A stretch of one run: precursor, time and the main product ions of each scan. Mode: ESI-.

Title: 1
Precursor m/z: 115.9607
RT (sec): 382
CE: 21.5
Mass, abundance
99.9244, 100.00

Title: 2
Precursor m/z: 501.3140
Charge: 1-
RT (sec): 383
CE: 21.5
Mass, abundance
66.9170, 2.50
125.9357, 2.75
460.5244, 2.79
501.3142, 100.00

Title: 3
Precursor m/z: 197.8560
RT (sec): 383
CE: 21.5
Mass, abundance
69.1563, 75.59
97.2667, 6.11
197.8559, 100.00

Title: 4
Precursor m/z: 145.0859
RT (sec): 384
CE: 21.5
Mass, abundance
99.9244, 7.18
100.9322, 87.30
101.9324, 10.02
115.9194, 100.00
116.9195, 13.55
116.9273, 6.13

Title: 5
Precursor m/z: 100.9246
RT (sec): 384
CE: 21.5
Mass, abundance
99.9244, 39.01
100.8985, 0.70
100.9246, 40.31
100.9322, 100.00

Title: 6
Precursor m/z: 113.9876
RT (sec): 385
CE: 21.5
Mass, abundance
68.9943, 100.00
69.9976, 81.46
90.0715, 4.87
97.9298, 53.60
113.9878, 12.90

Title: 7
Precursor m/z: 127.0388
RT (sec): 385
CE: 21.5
Mass, abundance
52.8978, 21.61
62.8927, 25.85
71.0064, 71.78
71.0106, 62.16
83.0487, 100.00
127.0384, 61.13

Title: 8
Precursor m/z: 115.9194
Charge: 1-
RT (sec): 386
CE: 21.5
Mass, abundance
99.9244, 10.69
115.9194, 100.00

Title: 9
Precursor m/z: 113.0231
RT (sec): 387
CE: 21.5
Mass, abundance
68.9943, 100.00

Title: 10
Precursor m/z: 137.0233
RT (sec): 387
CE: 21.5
Mass, abundance
66.9280, 24.39
76.0037, 25.18
93.0332, 100.00
108.0205, 31.20
137.0231, 90.13

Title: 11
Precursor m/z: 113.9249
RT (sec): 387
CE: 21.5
Mass, abundance
68.9943, 20.65
69.9976, 18.96
97.9298, 11.76
113.9249, 100.00

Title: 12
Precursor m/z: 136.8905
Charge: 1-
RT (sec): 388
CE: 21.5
Mass, abundance
69.8780, 4.08
73.0876, 1.40
93.0332, 9.06
93.0445, 1.68
136.8906, 100.00

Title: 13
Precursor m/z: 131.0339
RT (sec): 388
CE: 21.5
Mass, abundance
85.0644, 11.10
87.0436, 26.42
98.9377, 6.71
99.9244, 41.28
113.0231, 5.96
113.9249, 100.00
131.0338, 8.61

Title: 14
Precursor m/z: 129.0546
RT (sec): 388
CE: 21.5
Mass, abundance
53.0333, 19.17
84.9373, 26.54
85.0280, 58.98
99.9244, 100.00
101.0230, 16.22
129.0547, 24.76

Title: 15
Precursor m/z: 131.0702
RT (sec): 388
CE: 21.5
Mass, abundance
59.0122, 5.76
64.9089, 4.10
85.0646, 10.25
87.0439, 21.07
98.9376, 6.36
99.9244, 47.95
113.9249, 100.00
131.0701, 14.34

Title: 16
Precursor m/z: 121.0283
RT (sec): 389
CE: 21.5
Mass, abundance
51.9302, 1.88
85.8718, 1.88
92.0570, 1.79
121.0282, 100.00

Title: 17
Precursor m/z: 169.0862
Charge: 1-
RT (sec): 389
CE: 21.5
Mass, abundance
70.0127, 37.11
71.0486, 10.46
97.0644, 7.00
125.0595, 6.95
125.0959, 100.00
169.0862, 40.84

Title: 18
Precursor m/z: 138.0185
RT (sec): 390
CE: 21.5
Mass, abundance
71.0387, 24.10
102.1007, 4.68
108.0204, 11.83
111.0073, 7.30
138.0184, 100.00

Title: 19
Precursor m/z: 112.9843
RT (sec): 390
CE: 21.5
Mass, abundance
68.9943, 100.00
112.9843, 9.44

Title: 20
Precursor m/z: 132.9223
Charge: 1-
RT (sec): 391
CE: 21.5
Mass, abundance
100.9323, 8.76
115.9194, 100.00
116.9195, 4.46
132.9223, 18.03

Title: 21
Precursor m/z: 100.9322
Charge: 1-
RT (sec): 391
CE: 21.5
Mass, abundance
99.9244, 31.69
100.9246, 36.18
100.9322, 100.00
100.9636, 0.59

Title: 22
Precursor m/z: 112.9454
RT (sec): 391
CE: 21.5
Mass, abundance
68.9943, 100.00

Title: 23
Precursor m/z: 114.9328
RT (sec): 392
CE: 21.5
Mass, abundance
68.9941, 8.75
97.9301, 9.69
99.9244, 82.08
114.9328, 100.00

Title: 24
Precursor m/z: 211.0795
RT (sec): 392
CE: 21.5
Mass, abundance
80.8773, 1.22
83.0182, 1.24
93.8845, 1.37
116.9285, 12.33
167.0051, 1.20
167.1069, 5.58
178.8580, 5.04
179.8577, 2.41
211.0794, 100.00

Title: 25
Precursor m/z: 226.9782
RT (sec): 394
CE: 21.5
Mass, abundance
68.9941, 8.48
112.9843, 100.00
166.9670, 4.75
209.1176, 7.10

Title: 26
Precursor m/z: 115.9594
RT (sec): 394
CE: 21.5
Mass, abundance
70.8618, 9.40
99.9244, 100.00
115.9618, 4.56

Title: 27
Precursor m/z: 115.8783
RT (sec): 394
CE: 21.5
Mass, abundance
70.8785, 6.86
99.9244, 100.00
115.8770, 5.51

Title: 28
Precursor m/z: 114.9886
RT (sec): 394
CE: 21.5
Mass, abundance
68.9942, 8.68
97.9299, 9.65
99.9244, 100.00

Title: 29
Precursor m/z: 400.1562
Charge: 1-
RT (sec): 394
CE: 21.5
Mass, abundance
99.9244, 57.23
100.9323, 12.88
115.9195, 36.06
116.9273, 5.07
144.9223, 41.11
355.1585, 100.00

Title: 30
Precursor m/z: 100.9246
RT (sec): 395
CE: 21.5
Mass, abundance
99.9244, 34.13
100.9015, 0.54
100.9246, 33.30
100.9322, 100.00

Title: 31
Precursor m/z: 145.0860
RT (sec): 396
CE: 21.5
Mass, abundance
99.9243, 7.50
100.9322, 77.34
101.9324, 10.42
115.9194, 100.00
116.9196, 10.71
116.9273, 6.28

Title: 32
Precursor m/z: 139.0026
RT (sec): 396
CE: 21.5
Mass, abundance
86.1031, 29.13
96.9581, 33.40
111.0074, 91.60
139.0024, 100.00

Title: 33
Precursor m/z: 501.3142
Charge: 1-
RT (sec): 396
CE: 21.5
Mass, abundance
112.0352, 1.63
136.0736, 1.49
442.4379, 1.76
501.3140, 100.00

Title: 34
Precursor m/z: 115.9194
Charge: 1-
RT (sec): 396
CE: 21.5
Mass, abundance
70.1859, 2.45
99.9244, 10.97
115.9194, 100.00

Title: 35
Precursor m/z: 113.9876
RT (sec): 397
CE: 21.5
Mass, abundance
68.9943, 100.00
69.9976, 88.73
97.9299, 26.75
113.9875, 19.58

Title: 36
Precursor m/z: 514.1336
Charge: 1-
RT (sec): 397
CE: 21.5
Mass, abundance
99.9244, 100.00
116.9271, 8.39
156.9586, 6.82
158.9743, 14.97
199.8509, 62.01
200.8585, 92.82
258.8995, 8.81
307.9630, 5.86
355.1584, 61.18
455.0822, 14.47

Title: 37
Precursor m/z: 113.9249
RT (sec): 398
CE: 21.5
Mass, abundance
68.9943, 39.31
69.9976, 36.77
97.9299, 11.55
113.9249, 100.00

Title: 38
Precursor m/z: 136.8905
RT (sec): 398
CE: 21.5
Mass, abundance
50.9430, 1.48
65.0703, 1.60
68.8964, 1.30
70.9292, 1.39
93.0333, 9.72
136.8906, 100.00

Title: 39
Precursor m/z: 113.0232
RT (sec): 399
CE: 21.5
Mass, abundance
68.9943, 100.00

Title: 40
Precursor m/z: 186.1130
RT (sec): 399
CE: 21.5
Mass, abundance
72.0857, 3.30
76.8967, 2.91
77.0344, 3.02
125.0960, 64.21
127.8883, 4.14
141.9036, 2.99
142.0950, 4.48
142.8978, 7.07
158.8922, 7.62
186.1127, 100.00

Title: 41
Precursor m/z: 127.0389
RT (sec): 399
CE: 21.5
Mass, abundance
58.5138, 11.13
64.9122, 11.35
69.7543, 35.13
69.7584, 100.00
72.7799, 10.88
83.0488, 34.52

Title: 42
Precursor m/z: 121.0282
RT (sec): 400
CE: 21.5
Mass, abundance
61.0259, 1.56
90.9748, 2.02
94.0283, 3.00
121.0283, 100.00

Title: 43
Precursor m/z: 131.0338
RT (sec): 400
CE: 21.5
Mass, abundance
85.0643, 17.49
87.0437, 29.54
98.9377, 10.50
99.9241, 28.54
113.9249, 100.00
131.0338, 14.73

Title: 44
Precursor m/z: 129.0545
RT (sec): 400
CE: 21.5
Mass, abundance
84.9835, 57.96
85.0279, 98.83
99.9243, 100.00
101.0230, 78.32
129.0545, 68.75

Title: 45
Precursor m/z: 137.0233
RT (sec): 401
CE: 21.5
Mass, abundance
93.0331, 100.00
137.0231, 93.06

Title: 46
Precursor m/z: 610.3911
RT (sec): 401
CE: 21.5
Mass, abundance
158.9748, 5.65
197.1240, 4.61
210.2679, 5.01
352.7890, 4.09
355.1581, 100.00
404.1921, 4.47

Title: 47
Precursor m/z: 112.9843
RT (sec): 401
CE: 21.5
Mass, abundance
68.9943, 100.00
112.9843, 9.35

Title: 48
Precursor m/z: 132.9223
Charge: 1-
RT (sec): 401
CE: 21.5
Mass, abundance
100.9323, 8.32
115.9194, 100.00
116.9194, 4.06
132.9222, 20.39

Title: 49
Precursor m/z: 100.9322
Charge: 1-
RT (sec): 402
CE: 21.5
Mass, abundance
83.9294, 0.87
100.9322, 100.00

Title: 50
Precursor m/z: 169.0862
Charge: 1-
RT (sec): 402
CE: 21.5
Mass, abundance
71.0486, 6.64
125.0596, 5.45
125.0959, 100.00
169.0858, 39.33

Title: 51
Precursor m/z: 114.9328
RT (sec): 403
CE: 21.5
Mass, abundance
68.9941, 12.66
70.9195, 6.82
97.9299, 9.77
99.9243, 74.76
114.9328, 100.00

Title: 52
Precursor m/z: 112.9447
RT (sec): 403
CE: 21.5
Mass, abundance
68.9943, 100.00

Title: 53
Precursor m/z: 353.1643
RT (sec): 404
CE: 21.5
Mass, abundance
71.0394, 15.19
79.0226, 3.29
114.9329, 8.47
146.9371, 7.49
185.8400, 3.23
197.0145, 3.30
199.1394, 3.24
218.8691, 3.83
324.8711, 4.42
353.1636, 100.00

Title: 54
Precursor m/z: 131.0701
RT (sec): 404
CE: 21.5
Mass, abundance
59.0124, 4.21
85.0642, 14.43
87.0437, 23.80
99.9243, 39.06
113.9249, 100.00
131.0699, 18.18

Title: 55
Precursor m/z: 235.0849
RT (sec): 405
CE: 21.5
Mass, abundance
53.9660, 32.59
63.0919, 38.79
90.9320, 79.30
103.9189, 87.06
145.0162, 100.00
146.9588, 90.04

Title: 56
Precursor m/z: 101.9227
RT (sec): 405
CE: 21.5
Mass, abundance
99.9244, 100.00
101.9227, 63.18

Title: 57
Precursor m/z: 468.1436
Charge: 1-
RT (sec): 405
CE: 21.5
Mass, abundance
163.9721, 11.71
212.9102, 100.00
287.7081, 11.13
355.1590, 83.69

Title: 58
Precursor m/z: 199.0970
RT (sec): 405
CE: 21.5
Mass, abundance
96.9248, 31.69
97.9301, 37.56
99.9246, 32.54
110.9418, 43.45
152.9153, 16.85
155.1064, 89.13
156.8942, 74.29
159.9176, 15.29
172.2215, 18.41
199.0977, 100.00

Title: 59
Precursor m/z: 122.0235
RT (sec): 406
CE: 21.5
Mass, abundance
66.9387, 6.38
94.0284, 38.53
122.0234, 100.00

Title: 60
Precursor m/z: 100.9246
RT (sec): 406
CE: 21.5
Mass, abundance
99.9244, 35.45
100.9026, 0.97
100.9246, 33.33
100.9322, 100.00
100.9655, 0.74

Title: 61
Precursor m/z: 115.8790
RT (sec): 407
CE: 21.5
Mass, abundance
70.6614, 9.93
99.9244, 100.00

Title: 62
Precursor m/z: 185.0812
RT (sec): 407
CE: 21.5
Mass, abundance
50.0735, 6.59
123.0802, 10.13
125.0962, 16.09
138.8898, 12.19
139.8887, 8.10
140.8987, 38.06
141.0909, 100.00
156.8939, 64.65
185.0813, 56.64

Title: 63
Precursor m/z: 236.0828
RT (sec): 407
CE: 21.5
Mass, abundance
70.0563, 40.76
70.0607, 68.05
87.9236, 17.44
103.9188, 52.18
146.9375, 16.60
174.0087, 21.19
176.0246, 85.34
178.0404, 100.00
190.9281, 15.31
236.0845, 17.74

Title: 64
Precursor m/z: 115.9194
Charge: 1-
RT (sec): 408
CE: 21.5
Mass, abundance
70.8996, 1.84
99.9244, 12.38
115.9194, 100.00

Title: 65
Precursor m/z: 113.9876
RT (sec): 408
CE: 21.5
Mass, abundance
68.9943, 100.00
69.9977, 74.94
97.9300, 23.19
113.9877, 20.36

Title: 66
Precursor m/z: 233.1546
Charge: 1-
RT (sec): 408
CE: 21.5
Mass, abundance
83.0485, 1.49
99.0076, 1.03
128.0603, 0.79
233.1542, 100.00

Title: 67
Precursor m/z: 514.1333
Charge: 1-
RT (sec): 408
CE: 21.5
Mass, abundance
99.9243, 91.21
115.9195, 8.64
116.9277, 10.85
156.9590, 5.45
158.9745, 9.01
199.8508, 73.14
200.8583, 100.00
258.9011, 9.19
355.1579, 53.86
455.0836, 13.26

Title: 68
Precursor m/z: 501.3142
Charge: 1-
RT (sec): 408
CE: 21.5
Mass, abundance
82.0591, 1.44
130.0909, 1.35
163.8318, 1.24
188.1799, 1.37
308.3466, 1.15
345.7962, 1.31
501.3141, 100.00

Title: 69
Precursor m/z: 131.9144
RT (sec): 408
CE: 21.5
Mass, abundance
99.9244, 6.67
100.9322, 8.11
115.9194, 100.00

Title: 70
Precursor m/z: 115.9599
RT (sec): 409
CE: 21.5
Mass, abundance
99.9244, 100.00
115.9599, 6.01

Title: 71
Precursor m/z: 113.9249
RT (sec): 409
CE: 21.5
Mass, abundance
68.9943, 37.26
69.9976, 35.79
97.9298, 10.81
113.9249, 100.00

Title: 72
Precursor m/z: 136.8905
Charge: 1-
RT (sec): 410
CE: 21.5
Mass, abundance
93.0333, 9.54
136.8905, 100.00

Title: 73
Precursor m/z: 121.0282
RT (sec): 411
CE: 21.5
Mass, abundance
71.0095, 7.91
84.8746, 2.10
94.0285, 4.67
121.0282, 100.00

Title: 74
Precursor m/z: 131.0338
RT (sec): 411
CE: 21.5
Mass, abundance
59.0125, 5.13
85.0643, 17.90
87.0437, 28.96
99.9243, 33.35
113.0231, 6.76
113.9249, 100.00
131.0334, 14.59

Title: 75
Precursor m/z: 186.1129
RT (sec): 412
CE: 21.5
Mass, abundance
55.0220, 3.08
125.0959, 59.38
142.0939, 3.93
142.8967, 8.07
158.8919, 9.80
186.1127, 100.00

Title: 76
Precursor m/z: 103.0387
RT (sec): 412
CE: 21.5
Mass, abundance
57.0331, 100.00
59.0486, 25.10
99.9244, 25.19
100.9246, 83.24
103.0387, 54.40

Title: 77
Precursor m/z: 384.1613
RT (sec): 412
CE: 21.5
Mass, abundance
70.0613, 52.00
115.9196, 14.99
116.9275, 13.44
118.9779, 5.81
158.8237, 6.07
158.8928, 5.77
328.1039, 5.74
340.1715, 7.91
358.1819, 100.00
384.1629, 23.33

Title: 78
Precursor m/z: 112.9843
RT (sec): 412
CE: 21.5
Mass, abundance
68.9943, 100.00
112.9842, 9.69

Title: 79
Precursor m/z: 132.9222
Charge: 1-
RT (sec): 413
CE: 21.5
Mass, abundance
100.9322, 9.17
115.9194, 100.00
116.9197, 4.48
132.9222, 20.28

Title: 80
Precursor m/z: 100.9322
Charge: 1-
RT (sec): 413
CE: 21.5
Mass, abundance
99.9244, 29.37
100.8976, 0.61
100.9247, 25.81
100.9322, 100.00
100.9643, 0.80
101.0233, 0.67

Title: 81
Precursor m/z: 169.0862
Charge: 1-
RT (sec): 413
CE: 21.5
Mass, abundance
69.0329, 4.14
70.9169, 11.64
70.9211, 12.26
71.0486, 8.90
97.0644, 6.79
125.0593, 7.23
125.0959, 100.00
169.0862, 46.14

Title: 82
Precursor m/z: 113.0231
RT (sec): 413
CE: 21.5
Mass, abundance
68.9943, 100.00

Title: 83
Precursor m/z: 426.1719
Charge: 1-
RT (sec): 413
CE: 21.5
Mass, abundance
70.0151, 35.84
99.9244, 65.23
100.9323, 17.40
115.9194, 45.43
144.9223, 46.41
185.1300, 4.25
381.1741, 100.00

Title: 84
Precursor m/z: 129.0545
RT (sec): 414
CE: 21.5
Mass, abundance
84.9837, 36.74
85.0275, 70.41
99.9244, 100.00
129.0546, 71.34

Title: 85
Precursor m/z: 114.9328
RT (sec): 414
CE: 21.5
Mass, abundance
68.9942, 13.77
97.9296, 8.67
99.9244, 85.06
114.9328, 100.00

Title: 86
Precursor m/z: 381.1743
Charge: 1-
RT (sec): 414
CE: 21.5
Mass, abundance
92.1185, 0.59
99.9243, 1.16
100.9325, 0.65
115.9193, 1.53
116.9273, 7.14
191.0622, 0.62
296.0157, 0.62
337.1859, 1.30
377.1478, 0.71
381.1741, 100.00

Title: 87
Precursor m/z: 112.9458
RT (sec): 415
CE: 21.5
Mass, abundance
68.9943, 100.00

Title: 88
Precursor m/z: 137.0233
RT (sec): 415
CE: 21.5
Mass, abundance
88.9067, 14.41
93.0334, 94.83
99.9239, 15.15
117.0304, 17.55
137.0233, 100.00

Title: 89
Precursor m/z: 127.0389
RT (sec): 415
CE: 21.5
Mass, abundance
68.8941, 31.64
76.8993, 34.74
83.0487, 100.00
92.0729, 30.22
108.9365, 33.59
127.0386, 62.35

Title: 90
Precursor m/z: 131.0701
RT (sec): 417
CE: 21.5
Mass, abundance
68.0393, 4.43
71.0388, 23.82
71.0427, 10.91
85.0643, 12.84
87.0439, 29.20
98.9377, 9.27
99.9245, 49.10
113.9250, 100.00
119.1026, 5.09
131.0700, 25.39

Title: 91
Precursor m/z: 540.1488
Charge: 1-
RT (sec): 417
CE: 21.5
Mass, abundance
99.9242, 100.00
116.9277, 11.40
155.0849, 9.72
199.8504, 69.92
200.8585, 93.99
258.8991, 14.54
370.0662, 10.61
381.1732, 62.40

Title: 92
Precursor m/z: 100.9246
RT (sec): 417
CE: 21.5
Mass, abundance
57.0329, 1.55
100.9246, 100.00

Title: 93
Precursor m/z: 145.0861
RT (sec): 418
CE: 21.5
Mass, abundance
99.9243, 7.64
100.9322, 73.97
101.9323, 6.37
115.9194, 100.00
116.9195, 12.77
116.9273, 5.29

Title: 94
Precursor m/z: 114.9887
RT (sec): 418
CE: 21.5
Mass, abundance
68.9943, 11.28
70.0055, 9.86
97.9301, 8.28
99.9244, 100.00

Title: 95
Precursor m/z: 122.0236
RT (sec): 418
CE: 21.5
Mass, abundance
71.0760, 33.20
94.0283, 29.13
95.0126, 7.31
122.0237, 100.00

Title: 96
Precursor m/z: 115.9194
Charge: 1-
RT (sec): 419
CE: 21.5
Mass, abundance
70.8973, 0.62
70.9015, 1.27
99.9244, 11.21
115.9194, 100.00

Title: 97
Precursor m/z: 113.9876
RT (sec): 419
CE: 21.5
Mass, abundance
68.9942, 100.00
69.9976, 81.56
97.9299, 32.92
113.9877, 15.44

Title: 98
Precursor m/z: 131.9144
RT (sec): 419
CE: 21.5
Mass, abundance
99.9245, 7.70
100.9321, 5.91
115.9194, 100.00

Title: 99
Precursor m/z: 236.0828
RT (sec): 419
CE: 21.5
Mass, abundance
91.9301, 20.65
103.9190, 58.66
112.9844, 16.34
145.9292, 17.54
146.9377, 23.75
174.0087, 30.98
176.0244, 100.00
178.0399, 98.27
190.9281, 20.17
236.0840, 21.31

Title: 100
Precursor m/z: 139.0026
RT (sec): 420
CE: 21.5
Mass, abundance
63.8944, 31.40
111.0076, 92.92
139.0031, 100.00

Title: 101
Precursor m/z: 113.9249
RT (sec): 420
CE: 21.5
Mass, abundance
68.9943, 32.32
69.9976, 27.56
97.9299, 10.36
113.9249, 100.00

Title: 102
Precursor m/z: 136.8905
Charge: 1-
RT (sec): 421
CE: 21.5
Mass, abundance
87.0875, 1.74
87.9262, 1.75
90.0353, 1.62
93.0331, 9.71
115.1327, 1.80
136.8906, 100.00

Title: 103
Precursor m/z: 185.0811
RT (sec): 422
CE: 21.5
Mass, abundance
71.0433, 33.81
99.9242, 13.71
116.9271, 8.07
123.0801, 14.21
125.0960, 27.03
140.8990, 44.41
141.0910, 100.00
141.9038, 10.09
156.8938, 73.19
185.0815, 96.48

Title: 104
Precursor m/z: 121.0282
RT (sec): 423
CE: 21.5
Mass, abundance
94.0281, 2.59
121.0282, 100.00

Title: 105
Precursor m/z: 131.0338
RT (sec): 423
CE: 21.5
Mass, abundance
85.0644, 10.62
87.0437, 28.15
99.9242, 35.18
100.8779, 4.29
113.9249, 100.00
131.0339, 14.23

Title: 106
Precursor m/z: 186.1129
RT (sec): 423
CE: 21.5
Mass, abundance
85.0981, 2.71
99.9242, 3.30
125.0959, 60.06
142.8970, 7.32
158.8917, 9.49
186.1127, 100.00

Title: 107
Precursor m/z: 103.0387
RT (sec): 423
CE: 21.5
Mass, abundance
57.0331, 84.31
59.0487, 23.85
99.9242, 24.35
100.9246, 100.00
103.0386, 34.95

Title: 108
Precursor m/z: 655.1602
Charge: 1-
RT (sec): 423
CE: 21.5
Mass, abundance
69.9782, 34.74
69.9826, 25.24
91.0206, 100.00
158.9743, 7.51
165.0400, 77.10
223.0283, 19.31
239.0592, 12.15
297.0453, 13.75
306.6817, 5.94
529.9963, 6.10

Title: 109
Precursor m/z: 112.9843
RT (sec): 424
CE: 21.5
Mass, abundance
68.9943, 100.00
112.9843, 9.42

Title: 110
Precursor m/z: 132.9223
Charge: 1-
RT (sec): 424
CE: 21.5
Mass, abundance
100.9323, 9.94
115.9194, 100.00
116.9195, 5.04
132.9223, 18.44

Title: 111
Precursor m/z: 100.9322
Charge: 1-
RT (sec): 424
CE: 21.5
Mass, abundance
83.9295, 0.59
100.9322, 100.00

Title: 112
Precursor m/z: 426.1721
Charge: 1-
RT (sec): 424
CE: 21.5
Mass, abundance
99.9244, 62.99
100.9323, 15.86
115.9194, 36.77
144.9224, 43.12
381.1741, 100.00

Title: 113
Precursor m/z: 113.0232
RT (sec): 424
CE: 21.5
Mass, abundance
68.9943, 100.00

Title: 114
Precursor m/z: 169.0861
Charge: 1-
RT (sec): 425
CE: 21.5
Mass, abundance
68.9893, 71.44
68.9935, 23.29
71.0487, 12.44
125.0598, 10.51
125.0959, 100.00
169.0859, 42.31

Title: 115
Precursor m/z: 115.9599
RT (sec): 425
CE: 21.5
Mass, abundance
71.0383, 8.78
99.9244, 100.00

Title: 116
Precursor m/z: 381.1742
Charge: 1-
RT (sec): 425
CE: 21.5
Mass, abundance
99.9247, 1.25
115.9193, 1.00
116.9272, 7.54
337.1857, 1.15
363.1644, 0.66
369.1753, 0.80
381.1741, 100.00

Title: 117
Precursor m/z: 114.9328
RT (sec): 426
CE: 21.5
Mass, abundance
68.9943, 17.09
97.9298, 10.02
99.9244, 80.42
114.9328, 100.00

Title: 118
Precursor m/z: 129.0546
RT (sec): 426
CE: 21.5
Mass, abundance
85.0280, 56.69
99.9245, 100.00
129.0539, 34.79

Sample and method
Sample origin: Solanum lycopersicum
Instrument: Thermo Q Exactive Plus Orbitrap
Strain: Moneymaker
Material: roots
Treatment: hypoxia (48 h waterlogging)
Method: C30 reversed phase, negative mode
Extract: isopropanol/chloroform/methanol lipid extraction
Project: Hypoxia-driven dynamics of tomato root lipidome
